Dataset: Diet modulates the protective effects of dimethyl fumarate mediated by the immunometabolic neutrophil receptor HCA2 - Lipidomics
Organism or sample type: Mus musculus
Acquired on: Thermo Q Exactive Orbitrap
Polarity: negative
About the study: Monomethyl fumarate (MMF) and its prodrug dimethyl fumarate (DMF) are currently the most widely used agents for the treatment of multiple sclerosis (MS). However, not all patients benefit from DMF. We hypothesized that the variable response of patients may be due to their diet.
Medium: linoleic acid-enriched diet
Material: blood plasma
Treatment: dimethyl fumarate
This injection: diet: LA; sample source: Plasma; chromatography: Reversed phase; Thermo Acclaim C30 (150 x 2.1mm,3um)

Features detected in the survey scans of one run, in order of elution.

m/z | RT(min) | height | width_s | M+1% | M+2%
751.271 | 5.00 | 1.3e5 | 14 | - | -
731.237 | 5.00 | 1.1e5 | 13 | - | -
449.365 | 5.00 | 9.2e4 | 30 | - | -
311.169 | 5.00 | 8.7e4 | 14 | - | -
487.379 | 5.00 | 7.0e4 | 18 | - | -
1509.878 | 5.03 | 1.0e6 | 9 | 83 | 54
1157.560 | 5.03 | 9.8e5 | 10 | 72 | 41
523.263 | 5.03 | 6.9e5 | 13 | 30 | 44
491.320 | 5.03 | 6.2e5 | 12 | 26 | -
1933.187 | 5.03 | 6.0e5 | 9 | - | -
1577.866 | 5.03 | 5.6e5 | 9 | 94 | -
1225.546 | 5.03 | 4.6e5 | 13 | 75 | -
832.290 | 5.03 | 4.0e5 | 13 | 65 | -
1645.853 | 5.03 | 3.7e5 | 9 | - | -
595.263 | 5.03 | 3.1e5 | 13 | 44 | -
1011.558 | 5.03 | 2.6e5 | 9 | 62 | -
1298.601 | 5.03 | 2.5e5 | 9 | 75 | -
1079.545 | 5.03 | 2.2e5 | 9 | - | -
1148.536 | 5.03 | 2.1e5 | 9 | - | -
1038.574 | 5.03 | 2.1e5 | 9 | - | -
591.251 | 5.03 | 1.8e5 | 13 | - | -
1321.584 | 5.03 | 1.8e5 | 9 | - | -
969.572 | 5.03 | 1.8e5 | 9 | - | -
659.239 | 5.03 | 1.6e5 | 14 | - | -
799.226 | 5.03 | 1.4e5 | 13 | - | -
1201.588 | 5.03 | 1.3e5 | 9 | - | -
1215.518 | 5.03 | 1.2e5 | 12 | - | -
1782.830 | 5.03 | 1.2e5 | 9 | - | -
1106.559 | 5.03 | 1.2e5 | 9 | - | -
645.306 | 5.03 | 1.1e5 | 13 | - | -
1171.575 | 5.03 | 1.1e5 | 9 | - | -
849.269 | 5.03 | 1.0e5 | 13 | - | -
917.258 | 5.03 | 9.5e4 | 14 | - | -
737.255 | 5.08 | 8.4e5 | 14 | 35 | 9
805.242 | 5.08 | 5.2e5 | 14 | 28 | -
1293.535 | 5.08 | 3.0e5 | 12 | 74 | -
727.227 | 5.08 | 1.5e5 | 14 | - | -
459.328 | 5.08 | 1.4e5 | 36 | - | -
795.214 | 5.08 | 1.3e5 | 14 | - | -
1232.684 | 5.08 | 1.3e5 | 9 | - | -
